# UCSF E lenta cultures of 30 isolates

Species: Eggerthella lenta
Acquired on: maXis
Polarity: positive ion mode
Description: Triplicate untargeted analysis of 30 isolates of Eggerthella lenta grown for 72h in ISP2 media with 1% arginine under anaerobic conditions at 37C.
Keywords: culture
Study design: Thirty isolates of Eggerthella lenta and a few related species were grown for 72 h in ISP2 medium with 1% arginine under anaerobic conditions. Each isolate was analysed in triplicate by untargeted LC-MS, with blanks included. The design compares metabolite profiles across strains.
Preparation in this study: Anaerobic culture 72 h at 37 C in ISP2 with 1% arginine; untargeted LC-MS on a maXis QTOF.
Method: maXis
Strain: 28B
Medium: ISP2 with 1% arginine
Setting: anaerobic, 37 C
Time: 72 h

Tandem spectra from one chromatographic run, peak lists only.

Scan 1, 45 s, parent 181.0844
strong (>30%): 112.0873 123.0411 129.1018 141.9561 181.0841
medium (5-30%): 86.0963 123.0791 130.0644 136.0791 158.0995

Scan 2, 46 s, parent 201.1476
strong (>30%): 86.0960
medium (5-30%): 84.0834 110.0697 116.0688 121.0801 129.1025 158.9661 175.1197 198.0931
weak (<5%): 130.0978

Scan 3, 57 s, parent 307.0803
strong (>30%): 135.0306 136.0621 152.0574
medium (5-30%): 84.0797 86.0954 97.0269 110.0717 119.0366 129.1023 153.0393

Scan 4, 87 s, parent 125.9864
strong (>30%): 84.9602
medium (5-30%): 83.0748 88.9322 102.0332 106.9790 108.0481
weak (<5%): 99.0811 109.0619 109.0999 121.0381

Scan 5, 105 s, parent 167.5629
strong (>30%): 84.9603 156.0543
medium (5-30%): 81.0703 98.9755 102.9705 116.9878 125.9864 143.9951 145.0542 158.9985

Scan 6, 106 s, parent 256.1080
strong (>30%): 84.0446 98.9751 110.0712 120.0810 140.0231 158.9958 179.0379 198.0646 219.0688 228.0745

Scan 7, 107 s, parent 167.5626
strong (>30%): 84.9587 125.9864 156.0525
medium (5-30%): 98.9760 138.0417 139.1231 147.0466 149.0452 158.9945 165.0586

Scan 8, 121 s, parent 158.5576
strong (>30%): 98.9757 156.0566
medium (5-30%): 89.9401 97.0622 99.0798 101.0596 116.9835 125.0053 130.0678 135.9448

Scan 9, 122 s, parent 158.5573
strong (>30%): 98.9751
medium (5-30%): 102.9630 116.0505 116.9870 118.9811 123.0822 125.0021 138.0772 146.9924 152.9878

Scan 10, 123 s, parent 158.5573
strong (>30%): 98.9751 156.0544
medium (5-30%): 89.9404 106.9920 110.9747 125.0042 130.0641 137.0887 140.9600 152.9866

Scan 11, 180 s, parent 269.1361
strong (>30%): 269.1370
medium (5-30%): 84.0477 110.0692 112.0872 120.0815 121.0751 123.0792 136.0675 159.0814
weak (<5%): 249.1593

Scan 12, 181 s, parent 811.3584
strong (>30%): 811.3573
medium (5-30%): 120.0804 403.1619 417.1796 809.3459
weak (<5%): 129.0994 201.1238 211.1467 245.1277 807.7304

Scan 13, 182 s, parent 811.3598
strong (>30%): 811.3551
medium (5-30%): 120.0827 130.0671 188.0713 201.1236 344.1461 605.3021 683.3368 808.3580 809.3556

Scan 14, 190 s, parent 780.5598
strong (>30%): 86.0955 183.1485 211.1452 324.2300 693.9965 780.5601
medium (5-30%): 212.1515 227.1734 233.1515 664.4873

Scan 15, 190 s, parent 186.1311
strong (>30%): 145.1068 163.1159
medium (5-30%): 75.0285 84.9583 93.0345 123.0795 127.0948 146.1064 165.1139 181.1283

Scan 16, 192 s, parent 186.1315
strong (>30%): 127.0940 145.1055 163.1161
medium (5-30%): 99.0619 103.0609 141.1264 146.1009 169.1198 181.1228 186.1292

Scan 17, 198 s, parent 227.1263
strong (>30%): 227.1256
medium (5-30%): 97.1041 100.0972 155.0829 181.9508 183.1422 199.0892 205.1064 208.0806 209.1518

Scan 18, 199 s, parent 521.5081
strong (>30%): 86.0963 99.9861 120.0796 181.0827 279.1762 442.4955 489.4947 498.4909 499.0039 507.5014

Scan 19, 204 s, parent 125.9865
strong (>30%): 84.9597
medium (5-30%): 95.0476 95.0835 97.0677 102.9499 108.0507 109.0624 116.9724
weak (<5%): 103.0063

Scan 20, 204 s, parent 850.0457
strong (>30%): 808.0029
medium (5-30%): 155.0726 157.0165 167.0534 173.0831 299.9264 675.9692 809.0040 846.5454 850.0490

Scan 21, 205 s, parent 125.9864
strong (>30%): 84.9605
medium (5-30%): 79.0560 84.0650 111.9956 113.0358 116.9725

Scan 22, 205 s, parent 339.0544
strong (>30%): 339.0551
medium (5-30%): 156.0829 169.0777
weak (<5%): 129.1049 133.1084 139.0103 182.1216 194.1351 258.0994 337.1175

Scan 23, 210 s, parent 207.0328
strong (>30%): 191.0017 207.0332
medium (5-30%): 118.9978 133.0132 151.0236 162.9700 164.9859 178.9652 189.0219 192.0017

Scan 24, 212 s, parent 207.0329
strong (>30%): 191.0014 207.0330
medium (5-30%): 133.0144 151.0230 162.9696 164.9850 178.9657 189.0222 192.0021 192.9993

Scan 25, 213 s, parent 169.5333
strong (>30%): 81.0715 149.0219 158.0259 167.0298
medium (5-30%): 75.0256 84.0493 114.9510 123.0796 130.9850 133.0079

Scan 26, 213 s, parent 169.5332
strong (>30%): 158.0251 167.0308
medium (5-30%): 75.0259 109.0655 123.0790 138.0699 140.0159 159.0242 166.0143 168.0307

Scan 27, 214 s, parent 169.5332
strong (>30%): 158.0258 167.0292
medium (5-30%): 109.0639 114.9522 130.9819 132.9626 140.0145 149.0241 166.0116 168.0305

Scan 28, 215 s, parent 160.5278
strong (>30%): 158.0255
medium (5-30%): 75.0268 114.9515 132.9614 133.0106 139.0063 140.0157 149.0485 150.0160 159.0238

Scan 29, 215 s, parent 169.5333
strong (>30%): 149.0193 158.0251 167.0300
medium (5-30%): 81.0684 114.9518 123.0799 125.1013 130.9864 159.0280 168.0319

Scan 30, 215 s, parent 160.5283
strong (>30%): 114.9525 158.0261
medium (5-30%): 118.0125 124.9728 132.9625 133.9980 149.0205 149.0411 151.0079 159.0181

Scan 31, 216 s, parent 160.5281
strong (>30%): 158.0259
medium (5-30%): 75.0252 114.9539 130.9849 132.9600 140.0112 149.0193 149.0445 159.0230
weak (<5%): 133.0133

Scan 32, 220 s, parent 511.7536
strong (>30%): 500.2482 500.7472
medium (5-30%): 261.0272 279.0476 280.0618 481.0849 491.2400 491.7416 501.2476 511.7557

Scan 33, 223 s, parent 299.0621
strong (>30%): 250.9686 268.9796 285.0111
medium (5-30%): 178.9634 206.9962 266.9975 267.9970 269.9817 278.9751 286.0102

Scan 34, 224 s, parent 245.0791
strong (>30%): 245.0784
medium (5-30%): 86.0982 128.0269 133.0710 139.0225 155.0511 187.0502 211.0798 212.0826 223.1109

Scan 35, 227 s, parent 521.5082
strong (>30%): 168.1753 315.0412 395.4838 442.4895 498.4912
medium (5-30%): 160.1246 373.7131 451.4921 498.2294 507.4942

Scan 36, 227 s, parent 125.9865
strong (>30%): 84.9602
medium (5-30%): 84.0444 97.0750 109.0714

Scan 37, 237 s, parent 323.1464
strong (>30%): 323.1492
medium (5-30%): 82.0732 114.9525 144.0426 197.0859 215.0925 243.0939 251.1165 279.0224 315.0515

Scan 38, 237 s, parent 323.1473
strong (>30%): 323.1494
medium (5-30%): 97.0640 137.0945 233.1160 251.1191 252.1235 279.0368 292.9937 297.0342 315.0447

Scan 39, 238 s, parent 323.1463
strong (>30%): 297.0321 323.1496
medium (5-30%): 99.0439 101.0603 147.0460 217.1229 235.0480 283.0623 305.0407 315.0433

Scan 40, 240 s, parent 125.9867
strong (>30%): 84.9592
medium (5-30%): 97.0275 98.0599 109.0654 112.9544 114.0230
weak (<5%): 99.0633 109.0265

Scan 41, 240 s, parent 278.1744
strong (>30%): 278.1730
medium (5-30%): 127.1209 134.0337 135.0350 139.0058 140.9849 152.0435 181.0885 251.1064 265.9350

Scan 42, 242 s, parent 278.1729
strong (>30%): 278.1763
medium (5-30%): 181.0187 188.0435 207.0221 211.0762 239.1618 251.0968 252.1030 254.0987 270.0948

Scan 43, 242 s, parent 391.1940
strong (>30%): 391.1952
medium (5-30%): 211.0783 359.1690 374.1925
weak (<5%): 155.0165 195.0473 303.1079 335.1331 360.1725 375.1971

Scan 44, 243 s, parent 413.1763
strong (>30%): 413.1768
medium (5-30%): 109.1006 123.0412 137.0954 169.0142 193.0859 371.2308 411.0890
weak (<5%): 137.0571 167.0740

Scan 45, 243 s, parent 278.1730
strong (>30%): 251.0985 278.1755
medium (5-30%): 117.0691 127.9796 161.9984 179.0036 187.0459 211.0719 234.0847 263.1053

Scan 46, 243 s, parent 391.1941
strong (>30%): 391.1949
medium (5-30%): 211.0795 335.1223 359.1687 374.1938 375.1910
weak (<5%): 179.0540 195.0446 360.1754 389.2182

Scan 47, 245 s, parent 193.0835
strong (>30%): 79.0552 102.9958 105.0977 109.0668 122.1073 137.0578 138.0451 144.0459 159.0111 193.0828

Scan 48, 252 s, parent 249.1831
strong (>30%): 249.1836
medium (5-30%): 112.9923 124.0858 229.1058
weak (<5%): 120.0380 165.0896 183.0734 196.0163 202.9818 207.0939

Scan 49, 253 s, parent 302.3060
strong (>30%): 302.3083
medium (5-30%): 88.0747
weak (<5%): 102.0942 138.1045 157.0212 223.1194 239.1031 246.1165 259.0846 284.2947

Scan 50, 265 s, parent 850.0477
strong (>30%): 808.0003
medium (5-30%): 136.9212 139.0088 245.9361 248.9098 563.9731 675.9984 809.0074 810.0016 850.0417

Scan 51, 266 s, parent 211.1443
strong (>30%): 211.1462
medium (5-30%): 85.0134 98.9749 108.0549 115.0967 123.0416 155.0547 158.9966 168.0851 209.1193

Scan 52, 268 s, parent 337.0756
strong (>30%): 337.0757
medium (5-30%): 225.0443 281.0521 299.0625
weak (<5%): 186.0289 187.0282 190.9992 207.0335 223.0657 227.0419

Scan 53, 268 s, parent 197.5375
strong (>30%): 75.0260 186.0289 195.0351
medium (5-30%): 114.9525 130.9833 148.9949 177.0262 187.0278 188.9722 196.0340

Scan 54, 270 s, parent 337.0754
strong (>30%): 337.0757
medium (5-30%): 265.0181 281.0534 299.0625 300.0619
weak (<5%): 207.0328 225.0452 248.9878 283.0306 297.0831

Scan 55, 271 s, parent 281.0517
strong (>30%): 248.9887 265.0208 266.9992 281.0514
medium (5-30%): 191.0016 205.0173 207.0323 223.0275 225.0438 249.9903

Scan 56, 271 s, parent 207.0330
strong (>30%): 191.0014 207.0332
medium (5-30%): 118.9982 133.0126 151.0259 162.9701 164.9859 189.0213 192.0014 193.0006

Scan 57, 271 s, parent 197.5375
strong (>30%): 186.0297 195.0342
medium (5-30%): 75.0262 114.9516 130.9836 177.0235 187.0288 196.0305

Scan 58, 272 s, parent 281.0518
strong (>30%): 248.9898 265.0208 267.0002 281.0515
medium (5-30%): 191.0014 203.0020 209.0119 225.0431 249.9887 266.0209

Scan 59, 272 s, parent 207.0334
strong (>30%): 191.0000 207.0336
medium (5-30%): 75.0247 151.0238 160.9544 162.9692 178.9642 189.0245 192.0031 196.9758

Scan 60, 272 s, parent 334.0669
strong (>30%): 186.0286 191.0016 195.0358 207.0330 223.0655 225.0445
medium (5-30%): 224.0661 226.0452 281.0544 299.0625

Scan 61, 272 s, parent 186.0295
strong (>30%): 186.0302
medium (5-30%): 75.0266 114.9500 130.9827 132.9623 133.0146 135.0079 148.9986 169.0857 175.0938

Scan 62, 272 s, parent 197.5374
strong (>30%): 186.0293 195.0350
medium (5-30%): 75.0261 130.9837 148.9937 151.0251 177.0237 187.0285 188.9706 196.0299

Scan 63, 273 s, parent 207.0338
strong (>30%): 191.0019 207.0337
medium (5-30%): 75.0243 164.9835 176.9845 188.9737 192.0006 192.9981 195.0307 196.9780

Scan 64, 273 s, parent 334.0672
strong (>30%): 186.0278 207.0324 223.0641 224.0659 225.0442 281.0483 299.0618
medium (5-30%): 191.0031 195.0342 208.0324

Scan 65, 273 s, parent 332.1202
strong (>30%): 186.0286 191.0010 207.0333 209.0101 223.0647 225.0448
medium (5-30%): 188.9703 208.0347 226.0431 281.0512

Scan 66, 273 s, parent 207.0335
strong (>30%): 133.0149 191.0009 207.0341
medium (5-30%): 75.0250 130.9825 151.0297 162.9700 178.9634 186.0306 191.9995

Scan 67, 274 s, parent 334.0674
strong (>30%): 186.0268 190.9997 207.0314 223.0657 225.0437
medium (5-30%): 188.9706 195.0337 209.0135 299.0655 301.0590

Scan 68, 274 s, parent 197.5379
strong (>30%): 186.0295 195.0344
medium (5-30%): 75.0257 114.9518 130.9830 133.0148 177.0229 187.0244 188.9725 196.0315

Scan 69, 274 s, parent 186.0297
strong (>30%): 186.0291
medium (5-30%): 75.0267 76.0288 84.9638 91.0584 96.0366 109.0628 132.9626 133.0123 172.9424

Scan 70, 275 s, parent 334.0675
strong (>30%): 207.0338 223.0650 225.0424
medium (5-30%): 186.0309 209.0114 209.0308 224.0651 226.0460 281.0489 299.0639

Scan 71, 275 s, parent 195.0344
strong (>30%): 114.9526 186.0303 195.0369
medium (5-30%): 75.0260 130.9815 133.0106 135.0452 155.1241 167.0743 191.0004

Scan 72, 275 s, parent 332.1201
strong (>30%): 195.0334 207.0323 209.0111 223.0611 224.0663 225.0462 281.0497 297.0813 299.0625
medium (5-30%): 191.0031

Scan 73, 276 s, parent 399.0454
strong (>30%): 371.0495
medium (5-30%): 123.0434 188.9710 205.0022 206.9798 223.0127 224.9935 353.0462 372.0532 373.0531

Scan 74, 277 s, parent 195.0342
strong (>30%): 186.0303
medium (5-30%): 75.0265 114.9521 124.0690 130.9863 135.0419 154.0725 167.0604 188.9707 195.0342

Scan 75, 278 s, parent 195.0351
strong (>30%): 186.0309 195.0347
medium (5-30%): 91.0566 98.0642 133.0146 135.0459 161.0510 176.1009 177.0207 188.9696

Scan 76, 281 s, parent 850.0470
strong (>30%): 808.0013
medium (5-30%): 225.9278 227.9321 246.9190 271.1069 563.9611 655.9746 675.9777 808.9998 850.0418

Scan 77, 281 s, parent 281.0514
strong (>30%): 205.0195 248.9886 265.0226 267.0005 279.1523 281.0543
medium (5-30%): 179.0041 187.0257 191.0023 279.1231

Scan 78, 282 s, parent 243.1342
strong (>30%): 243.1364
medium (5-30%): 86.9526 98.0610 99.0439 125.0883 128.0514 154.0253 196.0370 212.1289 227.0359

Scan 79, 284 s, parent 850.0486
strong (>30%): 807.9989
medium (5-30%): 175.9867 227.9281 228.9137 245.9357 267.1309 340.9343 607.9532 675.9836 809.0005

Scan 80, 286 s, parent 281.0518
strong (>30%): 248.9903 265.0199 279.1490 281.0531
medium (5-30%): 97.0677 192.0006 205.0145 213.0014 221.1535 225.0403

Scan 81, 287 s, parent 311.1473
strong (>30%): 191.0003 207.0328 209.0106 225.0436
medium (5-30%): 227.0245 237.1068 281.0549 299.0595 309.1301 311.1509

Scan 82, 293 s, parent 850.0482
strong (>30%): 808.0090 808.9990
medium (5-30%): 123.0789 227.9272 245.9393 299.2631 523.9522 543.9651 563.9697 850.0502

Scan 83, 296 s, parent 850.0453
strong (>30%): 808.0044
medium (5-30%): 101.0626 123.0397 160.9738 248.9148 391.9350 563.9629 675.9727 808.9920 850.0469

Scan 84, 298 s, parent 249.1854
strong (>30%): 249.1889
medium (5-30%): 113.0538 114.9543 119.0964 125.9862 157.0154 158.0610 175.0305 188.0087 195.1337

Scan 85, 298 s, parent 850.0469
strong (>30%): 808.0037
medium (5-30%): 139.0774 205.0938 227.9263 228.9150 319.9373 675.9777 677.0027 809.0046 850.0576

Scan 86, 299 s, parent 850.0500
strong (>30%): 807.9968
medium (5-30%): 215.0195 227.9246 245.9306 246.9228 248.9153 299.9281 675.9991 809.0040 850.0554

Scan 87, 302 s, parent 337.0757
strong (>30%): 337.0754
medium (5-30%): 193.1464 223.0973 247.1414 299.0858 335.1538 335.2125
weak (<5%): 226.0310 281.1438 287.1371

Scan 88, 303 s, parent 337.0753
strong (>30%): 337.0768
medium (5-30%): 126.0936 150.0627 154.0243 155.9706 211.0862 266.9528 287.0177 299.0604 335.1805

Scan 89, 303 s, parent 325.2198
strong (>30%): 325.2195
medium (5-30%): 123.0788 139.0180 163.1088 167.0848 195.0808 246.2129 265.1857 286.9747 323.1430

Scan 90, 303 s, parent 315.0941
strong (>30%): 191.0010 207.0339 209.0122 223.0658 225.0432 299.0635
medium (5-30%): 224.0664 226.0444 227.0239 281.0528

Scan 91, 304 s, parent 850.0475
strong (>30%): 808.0031 846.5296
medium (5-30%): 123.0401 227.9265 299.2638 451.9581 675.9634 809.0077 847.5230 850.0522

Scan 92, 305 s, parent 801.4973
strong (>30%): 801.4980
medium (5-30%): 167.9896 169.0613 224.9974 287.1474 354.2219 426.2806 437.1424 615.2198 729.3578

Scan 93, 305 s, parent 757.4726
strong (>30%): 757.4667
weak (<5%): 107.0500 184.1128 207.1035 224.9871 259.1219 277.1526 287.1423 382.9620 600.9549

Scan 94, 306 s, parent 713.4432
strong (>30%): 713.4437
weak (<5%): 123.0430 198.0183 221.1152 237.1493 306.2014 311.1499 507.2843 710.4987 711.3821

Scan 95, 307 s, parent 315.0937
strong (>30%): 207.0322 223.0650 225.0434 299.0637
medium (5-30%): 191.0007 209.0130 224.0643 226.0425 281.0545 300.0632

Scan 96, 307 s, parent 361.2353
strong (>30%): 361.2382
medium (5-30%): 122.0689 124.0262 146.9481 169.0416 171.9607 203.1127 208.8143 255.1161 269.0168

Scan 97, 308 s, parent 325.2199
strong (>30%): 195.0816 325.2200
medium (5-30%): 83.0869 102.9907 125.0592 137.0580 162.0520 196.0869 196.1103 238.0290

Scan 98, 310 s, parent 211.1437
strong (>30%): 86.0954 211.1423
medium (5-30%): 96.9998 123.0404 141.9841 154.0719 173.1148 176.1036 188.0686 191.0264

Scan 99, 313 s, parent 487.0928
strong (>30%): 487.0935
medium (5-30%): 125.0226 226.0448 383.1510 401.1704 485.1104
weak (<5%): 123.0165 209.1078 407.6628 419.1758

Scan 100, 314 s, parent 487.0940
strong (>30%): 487.0939
medium (5-30%): 123.0402 126.0674 137.1006 161.0633 209.0346 219.0484 267.0727 376.9109 485.1113

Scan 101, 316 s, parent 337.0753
strong (>30%): 337.0758
medium (5-30%): 84.9597 97.0646 115.0743 169.0715 195.0342 249.0981 271.1191 335.1509 335.2197

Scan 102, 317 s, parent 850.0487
strong (>30%): 807.9974
medium (5-30%): 95.0512 226.9098 228.9065 246.9189 297.9297 359.9417 379.1676 675.9879 809.0356

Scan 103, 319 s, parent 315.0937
strong (>30%): 207.0326 223.0636 225.0443
medium (5-30%): 91.0541 191.0017 209.0111 224.0642 226.0423 281.0505 299.0635

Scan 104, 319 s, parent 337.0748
strong (>30%): 335.1228 337.0793
medium (5-30%): 121.0592 123.1104 135.0471 225.0003 249.1060 299.0647 319.1145 328.0483

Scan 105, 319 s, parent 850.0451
strong (>30%): 807.9988
medium (5-30%): 123.0418 225.0730 227.0925 228.9120 319.9341 635.0197 807.8900 809.0009 847.4180

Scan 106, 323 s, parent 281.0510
strong (>30%): 149.0226 176.9857 191.0008 205.0199 207.0337 248.9851 265.0243 267.0004 281.0522
medium (5-30%): 279.1552

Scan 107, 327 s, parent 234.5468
strong (>30%): 223.0402
medium (5-30%): 75.0259 133.0143 149.0455 188.9713 214.0366 224.0375 224.9945 225.0421 232.0415

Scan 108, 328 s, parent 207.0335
strong (>30%): 178.9644 191.0042 207.0352
medium (5-30%): 84.9589 125.9861 135.1230 153.0077 163.9689 189.0285 193.0098

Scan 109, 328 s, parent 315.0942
strong (>30%): 207.0333 209.0125 223.0654 224.0645 225.0439
medium (5-30%): 191.0024 208.0321 226.0473 281.0506 299.0629

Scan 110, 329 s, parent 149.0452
strong (>30%): 133.0152 149.0461
medium (5-30%): 75.0273 120.0798 134.0158 139.0144

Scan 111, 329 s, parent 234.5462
strong (>30%): 206.9819 223.0387 224.0440
medium (5-30%): 130.9852 134.0130 148.9938 153.0275 214.0387 225.0427 232.0352

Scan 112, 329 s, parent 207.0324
strong (>30%): 85.0684 124.0474 125.9875 137.0065 178.0102 191.0027 191.9976 207.0345
medium (5-30%): 165.0291 165.1055

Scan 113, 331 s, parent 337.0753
strong (>30%): 337.0751
medium (5-30%): 97.0650 122.0695 137.0576 164.0812 251.0955 265.1086 275.2026 335.1437 335.1848

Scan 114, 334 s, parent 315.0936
strong (>30%): 191.0003 207.0338 223.0649 224.0637 225.0441 299.0602
medium (5-30%): 209.0109 226.0412 248.9901 281.0501

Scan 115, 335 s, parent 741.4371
strong (>30%): 741.4402
medium (5-30%): 181.0878
weak (<5%): 119.0182 139.0061 151.0744 289.0284 301.1529 412.0871 461.2712 738.4858

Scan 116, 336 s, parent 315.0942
strong (>30%): 191.0023 207.0329 223.0655 225.0439 299.0637
medium (5-30%): 209.0125 224.0652 227.0228 227.0434 248.9883

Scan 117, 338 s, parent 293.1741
strong (>30%): 293.1755
medium (5-30%): 93.0260 101.0591 123.0430 169.0878 195.0283 225.0477 237.1029 275.1291 291.2264

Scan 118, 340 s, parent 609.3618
strong (>30%): 609.3610
weak (<5%): 121.0643 123.0420 195.0971 222.1256 271.1165 339.1414 349.1730 351.1877 606.3223
